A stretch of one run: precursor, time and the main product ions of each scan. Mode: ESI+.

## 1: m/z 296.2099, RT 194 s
<pre>
98.099 4.1%
110.099 1.7%
114.089 2.1%
116.069 4.0%
141.058 2.0%
158.117 8.0%
159.121 2.7%
161.131 2.0%
169.117 2.0%
182.154 1.6%
238.171 4.6%
267.184 2.1%
296.212 100.0%
</pre>

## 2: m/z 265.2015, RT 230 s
<pre>
185.129 5.1%
198.155 7.1%
206.172 14.5%
207.163 16.1%
214.168 8.3%
235.173 21.8%
244.177 39.7%
256.194 4.3%
265.201 100.0%
</pre>

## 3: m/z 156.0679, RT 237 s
<pre>
102.042 8.3%
109.047 4.0%
114.039 10.2%
115.050 18.5%
116.054 6.4%
121.049 5.4%
122.055 11.5%
128.056 5.4%
130.071 6.0%
156.069 100.0%
</pre>

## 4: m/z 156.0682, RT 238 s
<pre>
102.043 2.7%
109.047 7.0%
114.042 6.8%
115.050 7.6%
121.050 4.9%
122.054 4.6%
130.069 8.5%
152.060 3.6%
156.068 100.0%
</pre>

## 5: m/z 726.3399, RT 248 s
<pre>
129.103 65.8%
130.104 7.3%
213.085 11.4%
226.118 17.3%
230.112 7.9%
240.133 26.1%
244.125 15.3%
245.134 7.9%
258.142 5.8%
294.180 18.2%
337.146 6.5%
344.128 8.6%
394.177 6.5%
544.205 18.4%
545.203 5.8%
657.281 8.4%
658.312 7.3%
726.339 100.0%
</pre>

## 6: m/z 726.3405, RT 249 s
<pre>
129.102 40.7%
130.105 5.7%
173.128 4.8%
213.081 7.4%
226.117 28.8%
227.119 5.8%
240.134 14.4%
243.123 4.6%
244.128 7.2%
258.149 4.7%
294.180 9.5%
332.123 5.5%
344.121 5.1%
355.163 5.2%
405.206 9.1%
544.212 12.6%
722.409 5.9%
726.339 100.0%
</pre>

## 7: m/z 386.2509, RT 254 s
<pre>
158.115 8.2%
386.250 100.0%
</pre>

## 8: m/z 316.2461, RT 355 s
<pre>
257.173 11.9%
316.246 100.0%
</pre>

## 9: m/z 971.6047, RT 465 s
<pre>
104.109 21.6%
146.980 6.8%
313.271 5.5%
459.246 36.3%
460.250 8.0%
461.262 5.7%
496.337 13.5%
518.320 100.0%
519.322 26.2%
586.300 6.2%
971.610 9.8%
</pre>

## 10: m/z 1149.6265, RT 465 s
<pre>
104.108 24.1%
313.271 6.3%
459.245 31.4%
460.251 12.4%
518.319 100.0%
519.321 43.9%
1013.639 6.0%
1014.667 5.9%
1015.650 5.5%
1149.628 40.6%
</pre>

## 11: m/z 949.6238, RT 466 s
<pre>
104.108 13.3%
184.072 41.3%
459.247 11.7%
478.327 11.1%
496.337 100.0%
497.342 30.3%
498.346 7.5%
518.319 26.5%
519.320 9.3%
</pre>

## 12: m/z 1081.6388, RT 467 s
<pre>
104.108 8.9%
459.248 15.2%
460.247 5.8%
518.320 100.0%
519.320 22.7%
520.325 7.6%
654.303 6.6%
1013.654 22.5%
1014.651 18.9%
1081.634 39.2%
</pre>

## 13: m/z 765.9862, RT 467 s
<pre>
104.109 12.0%
184.071 13.6%
459.246 47.6%
460.251 19.1%
461.252 5.0%
515.811 5.3%
518.321 100.0%
519.326 45.0%
520.319 9.0%
</pre>

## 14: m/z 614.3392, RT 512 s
<pre>
104.108 23.6%
146.980 13.5%
341.307 13.3%
342.309 5.0%
487.277 37.5%
488.281 9.7%
546.351 100.0%
547.353 29.7%
548.352 7.3%
568.332 5.3%
614.336 9.1%
</pre>

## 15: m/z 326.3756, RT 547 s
<pre>
186.220 19.7%
326.376 100.0%
</pre>

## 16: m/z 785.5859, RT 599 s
<pre>
146.982 6.2%
184.073 100.0%
185.074 7.0%
781.549 6.1%
782.562 5.8%
783.563 4.1%
785.584 16.7%
</pre>

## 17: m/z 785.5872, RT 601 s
<pre>
146.982 6.9%
184.073 100.0%
185.076 7.0%
782.566 7.9%
785.587 14.9%
</pre>

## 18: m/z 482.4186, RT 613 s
<pre>
121.101 3.7%
423.336 8.2%
482.421 100.0%
</pre>

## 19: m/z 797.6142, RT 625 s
<pre>
124.998 9.0%
146.981 13.3%
184.073 100.0%
185.074 9.0%
186.072 4.8%
780.561 7.5%
793.593 15.0%
794.603 15.1%
795.602 11.8%
797.616 15.4%
</pre>

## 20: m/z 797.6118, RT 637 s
<pre>
124.999 8.2%
146.984 17.9%
184.072 100.0%
185.075 10.5%
655.546 5.6%
780.540 14.7%
781.547 5.0%
784.593 8.7%
793.581 7.8%
794.604 18.1%
795.598 9.3%
</pre>

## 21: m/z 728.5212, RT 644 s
<pre>
184.073 100.0%
728.519 11.6%
</pre>

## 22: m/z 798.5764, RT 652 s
<pre>
124.998 5.6%
146.982 10.4%
184.073 100.0%
185.076 13.2%
328.293 4.6%
605.546 5.5%
782.575 7.5%
784.573 5.8%
794.598 8.9%
795.614 6.7%
796.598 32.0%
798.577 12.6%
</pre>

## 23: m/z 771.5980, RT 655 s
<pre>
146.981 10.2%
164.008 5.9%
184.073 100.0%
185.077 9.8%
627.534 13.4%
628.534 9.8%
629.539 10.1%
742.542 4.7%
754.554 8.6%
755.516 7.1%
758.569 7.4%
767.573 6.6%
768.574 20.7%
769.566 14.5%
771.600 8.6%
</pre>

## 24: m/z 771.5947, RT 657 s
<pre>
146.980 9.8%
184.073 100.0%
185.073 9.1%
185.988 5.5%
627.533 18.1%
628.538 9.1%
742.526 4.9%
754.527 7.8%
767.565 7.6%
768.580 24.1%
769.585 16.3%
771.586 6.2%
</pre>

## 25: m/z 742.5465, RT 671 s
<pre>
146.982 10.9%
184.072 100.0%
185.074 11.4%
265.254 4.5%
308.295 5.0%
537.484 4.2%
559.466 4.9%
603.532 12.6%
604.530 6.6%
740.552 15.3%
742.540 33.2%
</pre>

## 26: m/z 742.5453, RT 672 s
<pre>
125.000 4.6%
146.981 13.5%
184.073 100.0%
185.075 8.9%
537.484 6.6%
603.537 6.8%
604.523 7.7%
740.547 15.7%
742.547 27.7%
</pre>

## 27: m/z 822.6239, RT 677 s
<pre>
146.981 13.9%
184.072 100.0%
185.068 19.5%
768.576 6.3%
816.577 6.9%
818.592 16.9%
819.610 18.7%
820.628 10.9%
822.623 13.9%
</pre>

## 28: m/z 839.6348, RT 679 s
<pre>
146.982 15.2%
184.073 100.0%
185.076 14.7%
186.077 5.0%
585.480 5.3%
653.545 8.3%
768.519 6.2%
784.579 6.2%
835.600 20.1%
836.612 26.1%
837.620 13.0%
839.627 12.7%
</pre>

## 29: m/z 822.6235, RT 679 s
<pre>
146.981 15.3%
184.073 100.0%
184.106 5.5%
185.074 10.1%
757.515 7.1%
806.565 8.2%
818.580 17.5%
819.601 14.5%
820.549 7.1%
820.615 9.2%
822.625 14.8%
</pre>

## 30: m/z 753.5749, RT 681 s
<pre>
135.121 7.0%
146.979 23.7%
184.072 100.0%
185.072 11.4%
361.271 8.4%
389.300 5.5%
392.291 5.7%
551.499 5.9%
570.515 9.0%
697.538 7.2%
749.564 6.8%
750.552 9.6%
750.591 8.9%
753.581 20.7%
</pre>

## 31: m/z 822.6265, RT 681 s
<pre>
146.983 18.5%
184.073 100.0%
185.076 10.3%
673.505 5.2%
816.578 5.7%
818.586 13.4%
819.595 16.9%
820.616 24.3%
</pre>

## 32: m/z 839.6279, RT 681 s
<pre>
146.980 19.1%
184.071 100.0%
185.075 8.6%
186.081 6.8%
585.488 6.4%
653.548 4.3%
768.545 4.6%
816.593 4.5%
835.602 15.5%
836.605 18.8%
837.620 9.4%
839.633 8.5%
</pre>

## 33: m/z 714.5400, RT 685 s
<pre>
125.000 5.3%
146.982 5.6%
184.072 100.0%
185.076 7.6%
577.519 11.1%
714.540 17.2%
</pre>

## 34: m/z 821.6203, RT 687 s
<pre>
125.000 6.8%
146.980 11.0%
184.072 100.0%
185.077 8.8%
639.485 4.2%
817.591 11.0%
818.596 12.9%
819.613 7.7%
821.619 20.8%
</pre>

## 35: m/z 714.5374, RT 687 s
<pre>
125.000 4.4%
184.072 100.0%
185.075 4.9%
655.473 4.1%
714.535 7.4%
</pre>

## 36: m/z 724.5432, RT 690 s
<pre>
125.000 7.9%
146.981 19.3%
184.072 100.0%
185.079 12.1%
186.075 8.4%
500.482 6.1%
501.487 5.2%
518.483 5.5%
540.476 22.9%
541.478 16.7%
542.486 4.8%
664.470 10.5%
720.566 15.7%
721.553 13.8%
722.562 12.8%
724.545 33.8%
</pre>

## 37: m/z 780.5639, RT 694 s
<pre>
125.000 9.6%
146.981 8.2%
184.073 100.0%
185.077 4.1%
393.302 6.9%
778.542 8.2%
780.554 9.6%
</pre>

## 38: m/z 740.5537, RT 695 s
<pre>
125.000 4.5%
146.981 9.2%
184.073 100.0%
185.073 5.4%
535.511 4.0%
603.533 14.9%
740.557 32.8%
</pre>

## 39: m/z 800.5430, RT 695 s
<pre>
124.997 4.8%
146.981 10.5%
184.072 100.0%
185.073 13.7%
186.078 4.7%
391.278 5.1%
413.270 5.1%
414.262 4.5%
591.558 4.3%
621.506 4.8%
738.521 4.4%
791.577 4.3%
794.571 4.4%
796.614 18.8%
797.625 22.1%
798.540 4.4%
798.619 11.1%
800.532 4.9%
</pre>

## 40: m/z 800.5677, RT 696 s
<pre>
146.983 6.8%
184.073 100.0%
185.076 21.7%
186.076 4.8%
796.613 23.6%
797.517 8.6%
797.625 26.7%
798.542 4.3%
798.610 16.1%
</pre>

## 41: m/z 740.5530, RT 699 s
<pre>
125.000 5.2%
146.982 9.8%
184.072 100.0%
185.075 5.2%
535.511 4.1%
603.532 14.9%
740.555 27.0%
</pre>

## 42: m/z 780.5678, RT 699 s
<pre>
125.000 11.9%
146.981 9.0%
184.072 100.0%
778.542 11.3%
780.559 11.2%
</pre>

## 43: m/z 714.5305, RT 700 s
<pre>
184.072 100.0%
577.514 4.6%
712.516 4.6%
714.526 5.7%
</pre>

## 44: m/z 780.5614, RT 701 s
<pre>
146.980 4.4%
184.072 100.0%
185.077 5.3%
778.541 20.3%
780.568 9.2%
</pre>

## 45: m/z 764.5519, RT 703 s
<pre>
146.981 15.9%
184.072 100.0%
185.074 9.0%
279.262 4.4%
311.250 4.4%
561.516 5.6%
707.505 7.5%
760.585 9.4%
761.591 6.7%
762.493 4.2%
764.543 7.7%
</pre>

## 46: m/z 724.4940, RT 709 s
<pre>
146.980 8.7%
184.072 100.0%
185.079 16.1%
720.593 6.7%
721.581 11.1%
722.534 6.9%
</pre>

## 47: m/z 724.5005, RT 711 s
<pre>
125.003 6.0%
146.980 6.0%
184.073 100.0%
540.464 6.4%
720.583 5.4%
721.584 9.4%
722.529 5.6%
</pre>

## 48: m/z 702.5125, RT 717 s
<pre>
124.999 8.7%
184.072 100.0%
185.076 7.1%
702.511 24.3%
</pre>

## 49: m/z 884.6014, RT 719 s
<pre>
146.980 7.8%
184.071 9.3%
283.015 12.0%
365.100 5.9%
625.520 6.9%
881.512 6.0%
882.511 9.6%
884.604 100.0%
</pre>

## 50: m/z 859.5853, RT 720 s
<pre>
146.980 6.4%
184.072 43.0%
185.074 8.2%
252.265 8.3%
264.266 100.0%
265.269 12.1%
282.275 24.3%
283.017 6.3%
502.490 7.9%
520.506 45.1%
521.508 11.9%
538.516 20.8%
844.608 27.1%
845.611 9.6%
855.564 11.7%
856.564 5.1%
857.510 7.6%
859.590 6.7%
</pre>

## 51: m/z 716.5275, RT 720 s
<pre>
125.001 9.3%
184.072 100.0%
185.072 4.2%
716.538 4.4%
</pre>

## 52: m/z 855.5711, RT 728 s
<pre>
146.982 11.5%
184.073 100.0%
185.076 12.9%
239.235 5.1%
283.018 4.9%
575.502 15.2%
576.501 12.3%
724.496 5.9%
783.572 9.0%
851.548 5.5%
852.542 8.6%
855.576 16.4%
</pre>

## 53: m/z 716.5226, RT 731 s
<pre>
184.073 100.0%
</pre>

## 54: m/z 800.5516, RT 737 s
<pre>
124.999 6.4%
146.981 14.0%
184.072 100.0%
185.076 10.9%
195.000 5.0%
599.500 4.2%
723.509 4.6%
756.551 5.2%
760.604 5.6%
761.563 5.9%
782.557 6.7%
796.514 4.3%
796.608 12.9%
797.615 15.7%
798.604 5.3%
</pre>

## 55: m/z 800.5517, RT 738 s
<pre>
146.979 17.5%
184.072 100.0%
185.073 8.6%
186.074 4.9%
339.282 4.8%
363.282 10.6%
599.492 4.9%
746.609 5.0%
782.567 7.6%
796.631 16.3%
797.621 9.7%
798.625 16.8%
</pre>

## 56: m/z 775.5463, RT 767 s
<pre>
125.003 5.6%
146.978 4.6%
164.009 4.4%
184.071 100.0%
185.075 10.5%
339.289 19.5%
340.290 6.0%
341.296 4.5%
574.498 6.0%
756.552 4.0%
760.568 5.5%
761.589 7.6%
772.536 7.9%
772.623 14.5%
773.614 10.4%
</pre>

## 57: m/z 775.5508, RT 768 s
<pre>
124.998 4.8%
146.980 7.8%
184.072 100.0%
185.070 12.8%
339.287 22.9%
340.287 10.0%
756.530 4.3%
760.589 6.0%
761.591 5.2%
771.597 4.6%
772.516 6.8%
772.618 12.9%
773.616 12.6%
</pre>

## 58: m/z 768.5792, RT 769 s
<pre>
146.982 23.0%
184.072 100.0%
185.077 7.8%
313.272 10.6%
314.279 6.2%
339.286 26.1%
340.291 8.6%
599.504 9.9%
623.503 7.3%
624.503 11.0%
723.482 8.3%
726.486 6.5%
752.509 16.7%
756.549 15.2%
760.585 16.0%
764.519 9.4%
765.533 13.4%
766.484 6.7%
</pre>

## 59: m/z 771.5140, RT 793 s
<pre>
125.001 7.8%
146.982 14.4%
184.073 100.0%
185.076 11.3%
195.002 35.4%
196.002 6.1%
226.951 6.9%
577.520 13.5%
578.524 16.4%
579.521 6.9%
599.501 6.1%
723.482 6.3%
753.523 5.2%
756.550 11.3%
760.582 9.3%
761.595 8.6%
768.572 6.1%
771.519 39.2%
</pre>

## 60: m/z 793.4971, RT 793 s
<pre>
146.981 23.1%
184.072 100.0%
198.971 14.3%
339.286 16.9%
463.214 9.4%
577.518 6.5%
603.528 16.6%
604.538 15.7%
619.463 6.9%
734.553 7.1%
760.577 6.5%
778.526 6.7%
780.554 7.1%
782.561 16.1%
784.548 6.4%
790.524 6.3%
790.594 6.7%
793.502 32.9%
</pre>

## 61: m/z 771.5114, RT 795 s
<pre>
95.088 12.2%
146.982 17.7%
184.071 100.0%
185.076 10.2%
195.002 65.7%
265.252 5.9%
577.522 22.7%
578.521 40.4%
579.528 14.1%
723.511 7.0%
753.505 5.4%
756.552 17.3%
757.553 5.4%
760.590 16.1%
761.591 7.6%
768.577 13.7%
769.607 7.4%
771.516 61.8%
</pre>

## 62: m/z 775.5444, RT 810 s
<pre>
146.984 16.9%
184.072 100.0%
185.076 13.8%
194.999 16.6%
339.289 7.5%
633.526 5.4%
719.474 8.4%
760.568 6.5%
771.506 22.0%
772.512 14.4%
772.618 24.6%
773.484 7.1%
773.624 10.4%
</pre>

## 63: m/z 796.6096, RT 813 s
<pre>
124.999 10.5%
146.980 8.7%
184.071 100.0%
185.076 15.5%
195.000 15.2%
198.974 12.4%
339.293 9.5%
340.295 7.8%
341.298 7.8%
515.285 9.3%
603.527 10.8%
604.534 18.2%
655.566 15.3%
782.570 7.8%
793.499 17.9%
794.503 19.3%
794.609 17.6%
796.618 27.2%
</pre>

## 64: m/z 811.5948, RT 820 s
<pre>
146.981 23.7%
167.978 13.2%
184.072 100.0%
185.073 15.1%
200.952 8.4%
463.222 5.3%
467.243 4.5%
472.898 4.9%
506.266 4.9%
528.237 9.4%
604.537 5.9%
625.518 4.7%
756.553 6.8%
757.554 4.4%
807.585 17.1%
808.585 35.5%
809.461 4.7%
809.585 27.6%
</pre>

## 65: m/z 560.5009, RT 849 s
<pre>
560.503 100.0%
</pre>

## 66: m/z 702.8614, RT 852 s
<pre>
158.963 17.2%
184.072 100.0%
185.073 7.0%
226.949 30.0%
362.924 10.4%
430.909 19.0%
498.894 6.2%
566.894 7.6%
</pre>

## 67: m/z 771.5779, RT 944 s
<pre>
146.981 6.8%
184.073 100.0%
185.075 9.4%
768.574 5.2%
769.493 4.3%
771.580 7.4%
</pre>

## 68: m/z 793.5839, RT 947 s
<pre>
146.982 9.7%
184.073 100.0%
185.076 7.6%
621.482 6.2%
622.489 4.2%
782.570 18.3%
783.567 8.9%
790.577 6.0%
791.582 5.4%
793.589 8.7%
</pre>

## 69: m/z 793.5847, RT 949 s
<pre>
146.982 7.3%
184.073 100.0%
185.076 9.2%
621.485 5.5%
782.571 14.8%
783.574 8.0%
790.575 6.0%
791.577 6.6%
793.587 7.6%
</pre>

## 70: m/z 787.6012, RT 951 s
<pre>
184.073 100.0%
185.074 13.0%
783.570 15.9%
784.573 11.2%
787.604 6.4%
</pre>

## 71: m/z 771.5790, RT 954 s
<pre>
120.971 5.9%
124.997 8.3%
146.981 7.1%
184.072 100.0%
185.075 13.5%
627.533 4.3%
734.561 8.6%
735.579 5.0%
756.550 8.0%
757.555 4.7%
767.572 12.0%
768.494 6.0%
768.582 11.3%
769.494 5.5%
769.541 4.7%
769.586 9.8%
771.571 14.9%
</pre>

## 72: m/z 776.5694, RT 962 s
<pre>
124.997 6.5%
146.982 11.5%
184.072 100.0%
185.072 4.9%
387.283 5.5%
595.474 6.9%
725.552 4.1%
728.519 9.9%
754.535 9.3%
773.529 7.9%
773.620 4.0%
776.577 26.2%
</pre>

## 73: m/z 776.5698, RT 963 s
<pre>
105.068 5.9%
146.981 9.1%
184.071 100.0%
185.076 5.9%
390.270 6.2%
549.482 4.1%
595.484 6.5%
635.532 5.2%
728.508 11.0%
729.514 7.1%
754.530 9.1%
755.537 8.3%
772.538 5.9%
772.602 7.5%
773.531 6.6%
773.627 6.4%
774.554 6.3%
776.579 25.3%
</pre>

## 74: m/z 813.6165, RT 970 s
<pre>
124.999 4.2%
184.072 100.0%
185.074 14.0%
186.075 4.4%
809.584 21.4%
810.588 23.7%
811.594 9.1%
811.656 5.2%
813.615 5.7%
</pre>

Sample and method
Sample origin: Homo sapiens
MS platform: maXis
Study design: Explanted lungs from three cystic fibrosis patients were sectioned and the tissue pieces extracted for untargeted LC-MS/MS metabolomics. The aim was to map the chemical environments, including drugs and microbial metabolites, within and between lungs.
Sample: material: lung tissue; clinical group: cystic fibrosis; extract: ethyl acetate:methanol:water 2:2:1
Data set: Cystic Fibrosis Human lung tissue
Accession: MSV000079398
